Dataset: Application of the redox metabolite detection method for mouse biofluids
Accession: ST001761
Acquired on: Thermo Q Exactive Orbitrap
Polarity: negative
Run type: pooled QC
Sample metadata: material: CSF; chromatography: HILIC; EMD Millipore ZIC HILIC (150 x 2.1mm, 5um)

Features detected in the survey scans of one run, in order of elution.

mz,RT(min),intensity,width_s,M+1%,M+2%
222.982,5.38,6.7e4,7,-,-
201.992,5.38,6.6e4,7,-,-
87.995,5.38,6.5e4,6,-,-
139.985,5.38,6.5e4,6,-,-
522.911,5.38,6.2e4,24,-,-
126.968,5.38,5.9e4,7,-,-
225.186,5.38,5.8e4,18,-,-
258.003,5.38,5.8e4,6,-,-
258.092,5.38,5.6e4,7,-,-
245.030,5.38,5.5e4,9,-,-
396.996,5.38,5.4e4,6,-,-
134.007,5.38,5.1e4,6,-,-
301.011,5.38,5.1e4,6,-,-
350.110,5.38,4.8e4,4,-,-
86.000,5.38,4.0e4,12,-,-
90.971,5.38,3.9e4,22,-,-
234.158,5.38,3.7e4,4,-,-
228.979,5.38,3.6e4,7,-,-
460.902,5.40,3.8e4,21,-,-
98.743,5.41,2.3e5,6,-,-
289.037,5.41,2.3e5,6,11,-
87.885,5.41,2.1e5,6,-,-
99.009,5.41,1.7e5,39,-,-
87.883,5.41,1.6e5,7,-,-
721.160,5.41,1.0e5,7,-,-
365.975,5.41,9.8e4,4,-,-
288.041,5.41,7.7e4,5,-,-
87.996,5.41,6.2e4,6,-,-
257.963,5.41,6.0e4,7,-,-
391.034,5.41,5.7e4,6,-,-
239.140,5.41,5.5e4,4,-,-
164.989,5.41,5.3e4,6,-,-
693.128,5.41,4.5e4,4,-,-
93.019,5.41,4.4e4,9,-,-
278.983,5.41,4.3e4,4,-,-
153.989,5.41,3.9e4,13,-,-
327.180,5.41,3.5e4,4,-,-
186.046,5.43,5.3e5,21,-,-
156.030,5.43,2.6e5,43,-,-
583.015,5.43,1.3e5,3,-,-
172.958,5.43,7.8e4,48,-,-
381.982,5.43,7.2e4,7,-,-
116.035,5.43,7.1e4,48,-,-
292.964,5.43,6.8e4,7,-,-
307.000,5.43,4.5e4,9,-,-
134.047,5.43,4.2e4,7,-,-
277.943,5.43,4.1e4,6,-,-
257.240,5.43,4.0e4,5,-,-
270.252,5.43,3.8e4,5,-,-
457.943,5.43,3.6e4,15,-,-
91.029,5.46,1.7e5,40,-,-
89.027,5.46,1.5e5,12,-,-
103.015,5.48,4.4e4,13,-,-
133.087,5.48,4.4e4,16,-,-
131.035,5.48,4.0e4,7,-,-
224.083,5.48,3.7e4,10,-,-
193.072,5.51,1.2e5,22,-,-
217.035,5.51,6.6e4,22,-,-
295.885,5.51,5.8e4,21,-,-
169.087,5.51,4.5e4,16,-,-
172.142,5.51,4.4e4,16,-,-
154.087,5.51,4.4e4,19,-,-
273.976,5.53,5.8e5,3,14,10
276.987,5.53,4.9e5,3,-,-
261.980,5.53,4.8e5,3,-,-
321.985,5.53,3.1e5,3,-,-
531.943,5.53,2.6e5,3,-,-
594.979,5.53,1.9e5,3,-,-
398.956,5.53,1.9e5,3,-,-
232.974,5.53,1.8e5,3,-,-
231.982,5.53,1.7e5,3,-,-
661.121,5.53,1.3e5,4,-,-
395.173,5.53,1.1e5,3,-,-
233.981,5.53,1.1e5,3,-,-
583.015,5.53,1.1e5,5,-,-
584.977,5.53,9.4e4,15,-,-
301.011,5.53,8.9e4,4,-,-
277.995,5.53,8.9e4,3,-,-
277.975,5.53,8.7e4,3,-,-
410.960,5.53,8.0e4,4,-,-
277.943,5.53,7.9e4,4,-,-
292.964,5.53,6.5e4,3,-,-
381.970,5.53,5.6e4,3,-,-
365.975,5.53,4.5e4,5,-,-
663.119,5.53,4.5e4,6,-,-
533.939,5.53,4.2e4,4,-,-
381.982,5.53,6.0e4,3,-,-
185.009,5.53,5.4e4,16,-,-
86.000,5.53,5.0e4,6,-,-
154.947,5.53,4.4e4,12,-,-
203.995,5.53,4.2e4,6,-,-
735.174,5.53,4.1e4,6,-,-
283.256,5.53,3.6e4,6,-,-
367.358,5.53,3.6e4,9,-,-
168.984,5.53,3.4e4,6,-,-
137.105,5.56,5.4e5,18,-,-
130.087,5.56,2.3e5,25,-,-
99.009,5.56,1.9e5,4,-,-
110.025,5.56,1.5e5,87,-,-
89.028,5.56,1.1e5,6,-,-
835.907,5.56,6.3e4,31,-,-
258.921,5.56,4.5e4,16,-,-
582.020,5.56,3.3e4,3,-,-
205.160,5.58,8.4e4,19,-,-
856.889,5.58,7.5e4,42,-,-
182.989,5.58,4.6e4,18,-,-
96.009,5.58,4.3e4,18,-,-
163.062,5.58,3.7e4,11,-,-
169.098,5.58,3.7e4,11,-,-
126.020,5.58,3.5e4,11,-,-
152.035,5.63,3.8e4,8,-,-
89.021,5.66,1.1e5,8,-,-
221.012,5.66,1.1e5,11,-,-
458.902,5.66,8.7e4,22,-,-
321.985,5.66,8.0e4,5,-,-
298.943,5.66,5.1e4,3,-,-
188.939,5.66,4.3e4,18,-,-
595.993,5.66,4.3e4,20,-,-
185.082,5.66,3.9e4,8,-,-
123.902,5.66,3.7e4,27,-,-
306.967,5.66,3.6e4,3,-,-
395.174,5.66,3.5e4,6,-,-
167.994,5.66,3.4e4,8,-,-
115.021,5.68,4.8e4,21,-,-
130.015,5.68,3.6e4,8,-,-
140.978,5.68,3.5e4,16,-,-
207.051,5.68,3.4e4,11,-,-
392.048,5.71,1.0e5,18,-,-
167.005,5.71,5.5e4,36,-,-
122.968,5.71,5.3e4,20,-,-
149.995,5.71,5.3e4,9,-,-
179.056,5.71,4.8e4,11,-,-
297.883,5.71,4.5e4,23,-,-
109.041,5.71,4.2e4,11,-,-
270.252,5.71,3.3e4,5,-,-
99.009,5.73,2.7e5,11,-,-
136.040,5.73,3.8e4,26,-,-
288.053,5.75,3.7e4,13,-,-
273.976,5.76,6.0e5,3,15,9
155.000,5.76,5.4e5,6,-,-
275.979,5.76,5.1e5,3,-,-
276.987,5.76,4.9e5,3,-,-
303.975,5.76,4.4e5,3,15,-
196.979,5.76,3.5e5,6,-,-
321.985,5.76,3.5e5,3,-,-
184.961,5.76,3.3e5,6,-,-
531.944,5.76,3.3e5,3,25,17
289.037,5.76,3.1e5,6,-,-
87.885,5.76,2.8e5,6,-,-
120.999,5.76,2.7e5,6,-,-
261.980,5.76,2.6e5,3,-,-
87.883,5.76,2.4e5,6,-,-
398.956,5.76,1.8e5,3,-,-
213.991,5.76,1.8e5,6,-,-
154.985,5.76,1.7e5,6,-,-
242.981,5.76,1.7e5,3,-,-
232.974,5.76,1.7e5,3,-,-
205.986,5.76,1.6e5,6,-,-
171.988,5.76,1.5e5,6,-,-
199.010,5.76,1.5e5,6,-,-
365.976,5.76,1.5e5,3,-,-
227.005,5.76,1.5e5,3,-,-
292.964,5.76,1.2e5,5,-,-
222.982,5.76,1.2e5,3,-,-
277.995,5.76,1.2e5,5,-,-
381.982,5.76,1.1e5,5,-,-
594.979,5.76,9.6e4,3,-,-
288.041,5.76,9.2e4,3,-,-
233.981,5.76,8.7e4,3,-,-
338.957,5.76,8.2e4,5,-,-
418.942,5.76,8.1e4,3,-,-
89.028,5.76,7.4e4,14,-,-
172.024,5.76,7.2e4,9,-,-
200.174,5.76,6.9e4,33,-,-
261.973,5.76,6.7e4,3,-,-
250.145,5.76,6.6e4,12,-,-
235.121,5.76,6.4e4,4,-,-
245.015,5.76,6.4e4,3,-,-
229.016,5.76,6.3e4,3,-,-
301.011,5.76,5.7e4,6,-,-
410.959,5.76,5.7e4,6,-,-
219.969,5.76,4.8e4,5,-,-
123.009,5.76,4.7e4,15,-,-
230.981,5.76,4.7e4,5,-,-
588.991,5.76,4.6e4,4,-,-
582.019,5.76,4.0e4,3,-,-
151.051,5.76,3.9e4,12,-,-
146.046,5.76,3.7e4,9,-,-
344.970,5.76,3.7e4,9,-,-
278.983,5.76,3.4e4,5,-,-
90.971,5.81,6.0e4,18,-,-
277.943,5.81,4.8e4,3,-,-
394.916,5.81,3.8e4,5,-,-
155.071,5.81,3.6e4,6,-,-
396.997,5.81,3.6e4,3,-,-
213.186,5.83,5.6e4,12,-,-
231.014,5.86,3.9e4,3,-,-
145.051,5.86,3.5e4,6,-,-
99.045,5.86,3.4e4,6,-,-
85.029,5.88,3.8e5,11,-,-
134.047,5.88,4.7e4,12,-,-
185.082,5.88,3.6e4,12,-,-
260.993,5.91,6.1e5,4,-,-
308.981,5.91,4.5e5,3,14,-
276.987,5.91,2.8e5,3,-,-
236.005,5.91,2.5e5,30,-,-
321.985,5.91,1.2e5,3,-,-
87.885,5.91,1.1e5,6,-,-
395.008,5.91,8.6e4,4,-,-
288.041,5.91,7.5e4,3,-,-
146.025,5.91,7.3e4,49,-,-
112.986,5.91,7.2e4,46,-,-
594.979,5.91,7.1e4,3,-,-
242.982,5.91,6.6e4,4,-,-
277.943,5.91,6.4e4,3,-,-
227.005,5.91,5.5e4,3,-,-
394.916,5.91,5.4e4,9,-,-
169.018,5.91,5.0e4,8,-,-
721.159,5.91,4.9e4,6,-,-
363.996,5.91,4.9e4,4,-,-
707.144,5.91,4.5e4,8,-,-
245.015,5.91,4.1e4,3,-,-
422.996,5.91,4.1e4,3,-,-
152.992,5.91,3.9e4,6,-,-
170.082,5.91,3.5e4,6,-,-
304.978,5.91,3.3e4,3,-,-
298.943,5.93,1.1e5,3,-,-
103.999,5.93,3.6e4,12,-,-
100.004,5.93,3.6e4,12,-,-
255.012,5.93,3.5e4,7,-,-
99.009,5.96,5.5e5,12,-,-
189.004,5.96,7.9e4,18,-,-
609.979,5.96,3.9e4,5,-,-
131.024,5.96,3.8e4,12,-,-
612.948,5.98,7.5e4,23,-,-
267.073,6.00,7.6e4,19,-,-
276.988,6.01,6.2e5,4,-,-
112.988,6.01,5.7e5,10,-,-
110.991,6.01,5.6e5,7,-,-
289.037,6.01,4.9e5,3,12,-
275.013,6.01,4.2e5,4,19,-
362.993,6.01,4.1e5,4,13,-
273.976,6.01,4.1e5,4,14,11
321.985,6.01,3.0e5,4,-,-
531.943,6.01,2.7e5,4,26,-
196.979,6.01,2.5e5,6,-,-
87.883,6.01,2.4e5,4,-,-
228.013,6.01,1.7e5,4,-,-
298.943,6.01,1.5e5,4,-,-
242.981,6.01,1.4e5,6,-,-
661.121,6.01,1.1e5,6,42,-
222.982,6.01,1.1e5,9,-,-
288.041,6.01,1.0e5,4,-,-
255.019,6.01,8.9e4,22,-,-
205.986,6.01,8.5e4,7,-,-
88.004,6.01,7.7e4,55,-,-
379.006,6.01,7.4e4,3,-,-
410.959,6.01,6.7e4,4,-,-
381.982,6.01,6.6e4,6,-,-
472.942,6.01,5.4e4,6,-,-
432.921,6.01,5.3e4,10,-,-
481.972,6.01,5.1e4,5,-,-
116.035,6.01,5.1e4,12,-,-
293.997,6.01,4.7e4,12,-,-
233.981,6.01,4.6e4,4,-,-
278.983,6.01,4.2e4,6,-,-
275.979,6.03,5.0e5,4,-,-
586.993,6.03,4.2e5,7,29,14
303.974,6.03,3.8e5,4,12,11
261.980,6.03,2.4e5,4,-,-
594.979,6.03,1.5e5,4,-,-
277.943,6.03,1.4e5,5,-,-
365.975,6.03,7.9e4,5,-,-
292.964,6.03,6.8e4,5,-,-
381.970,6.03,6.2e4,5,-,-
396.933,6.03,4.0e4,4,-,-
689.154,6.03,3.8e4,6,-,-
178.992,6.03,5.9e5,6,-,-
122.991,6.03,4.6e5,6,-,-
137.104,6.03,4.4e5,33,-,-
148.994,6.03,4.3e5,6,-,-
87.885,6.03,3.0e5,4,-,-
98.743,6.03,2.7e5,6,-,-
398.956,6.03,2.4e5,4,-,-
184.961,6.03,2.2e5,6,-,-
193.008,6.03,2.1e5,6,-,-
154.963,6.03,1.9e5,4,-,-
232.974,6.03,1.6e5,4,-,-
227.005,6.03,1.6e5,3,-,-
151.981,6.03,1.5e5,7,-,-
115.040,6.03,1.5e5,268,-,-
608.975,6.03,1.4e5,18,-,-
758.970,6.03,1.4e5,6,-,-
418.942,6.03,1.4e5,3,-,-
277.996,6.03,1.3e5,4,-,-
107.991,6.03,1.3e5,4,-,-
372.957,6.03,1.1e5,6,-,-
154.985,6.03,1.1e5,4,-,-
185.969,6.03,9.0e4,6,-,-
338.958,6.03,6.6e4,3,-,-
172.024,6.03,6.5e4,12,-,-
141.017,6.03,6.2e4,19,-,-
261.974,6.03,5.6e4,3,-,-
301.011,6.03,5.6e4,6,-,-
266.151,6.03,5.6e4,7,-,-
230.981,6.03,5.2e4,3,-,-
245.015,6.03,4.8e4,7,-,-
172.142,6.03,4.5e4,21,-,-
234.158,6.03,4.4e4,6,-,-
130.993,6.03,4.4e4,6,-,-
630.958,6.03,4.1e4,10,-,-
416.012,6.03,4.0e4,9,-,-
609.980,6.08,3.7e4,6,-,-
185.155,6.08,8.1e4,47,-,-
152.035,6.08,5.2e4,10,-,-
132.982,6.08,5.1e4,6,-,-
145.014,6.11,5.6e5,15,-,-
101.024,6.11,2.8e5,24,-,-
369.008,6.11,1.2e5,23,-,-
191.039,6.11,1.0e5,28,-,-
457.175,6.11,7.5e4,24,-,-
122.025,6.11,5.9e4,48,-,-
228.993,6.13,8.5e4,18,-,-
144.111,6.13,8.6e4,49,-,-
181.012,6.13,5.4e4,15,-,-
255.012,6.13,5.0e4,15,-,-
410.959,6.15,4.7e4,3,-,-
276.988,6.16,5.1e5,3,-,-
155.000,6.16,4.9e5,6,-,-
362.993,6.16,4.0e5,3,-,-
275.979,6.16,3.6e5,3,-,-
273.976,6.16,3.2e5,3,15,-
390.037,6.16,3.0e5,22,-,-
87.885,6.16,3.0e5,6,-,-
303.974,6.16,2.8e5,3,-,-
226.996,6.16,2.7e5,27,10,-
120.999,6.16,2.5e5,10,-,-
98.743,6.16,2.1e5,6,-,-
261.980,6.16,2.1e5,3,-,-
398.956,6.16,2.0e5,3,10,-
151.981,6.16,1.9e5,4,-,-
531.943,6.16,1.8e5,3,24,-
196.979,6.16,1.8e5,6,-,-
594.978,6.16,1.7e5,3,-,-
321.985,6.16,1.7e5,3,-,-
415.009,6.16,1.6e5,13,-,-
277.944,6.16,1.6e5,3,-,-
228.013,6.16,1.5e5,3,-,-
277.995,6.16,1.2e5,3,-,-
154.963,6.16,1.1e5,4,-,-
458.910,6.16,8.7e4,3,-,-
227.005,6.16,8.2e4,3,-,-
288.041,6.16,7.7e4,3,-,-
760.970,6.16,7.6e4,6,-,-
582.972,6.16,7.5e4,6,-,-
232.974,6.16,7.5e4,3,-,-
381.970,6.16,7.1e4,3,-,-
276.016,6.16,7.1e4,3,-,-
338.958,6.16,6.6e4,3,-,-
330.047,6.16,6.5e4,3,-,-
254.221,6.16,6.1e4,14,-,-
325.018,6.16,5.9e4,13,-,-
381.031,6.16,5.8e4,5,-,-
245.015,6.16,5.8e4,3,-,-
396.997,6.16,5.7e4,4,-,-
292.964,6.16,5.7e4,3,-,-
593.981,6.16,5.4e4,4,-,-
301.011,6.16,5.2e4,3,-,-
196.011,6.16,4.9e4,9,-,-
393.038,6.16,4.8e4,5,-,-
108.004,6.16,3.9e4,12,-,-
146.018,6.16,3.5e4,9,-,-
355.053,6.18,8.1e4,12,-,-
366.039,6.18,7.6e4,13,-,-
517.211,6.18,5.9e4,21,-,-
557.019,6.18,3.4e4,7,-,-
321.001,6.18,4.8e5,8,16,10
123.999,6.18,4.5e5,10,-,-
115.076,6.18,4.2e5,112,-,-
291.008,6.18,3.4e5,6,19,-
165.997,6.18,3.2e5,10,-,-
386.973,6.18,2.3e5,9,18,-
150.002,6.18,2.3e5,10,-,-
177.040,6.18,2.2e5,43,-,-
163.025,6.18,2.1e5,33,-,-
167.005,6.18,1.8e5,9,-,-
189.004,6.18,1.5e5,16,-,-
320.062,6.18,1.3e5,6,-,-
774.965,6.18,1.2e5,6,-,-
390.049,6.18,9.7e4,23,-,-
579.000,6.18,9.1e4,7,13,-
505.002,6.18,7.2e4,12,-,-
782.949,6.18,6.9e4,9,-,-
373.023,6.18,6.7e4,21,-,-
363.038,6.18,6.7e4,14,-,-
187.042,6.18,6.5e4,7,-,-
169.018,6.18,5.8e4,9,-,-
560.991,6.18,5.7e4,3,-,-
291.036,6.18,5.6e4,12,-,-
503.195,6.18,5.2e4,21,-,-
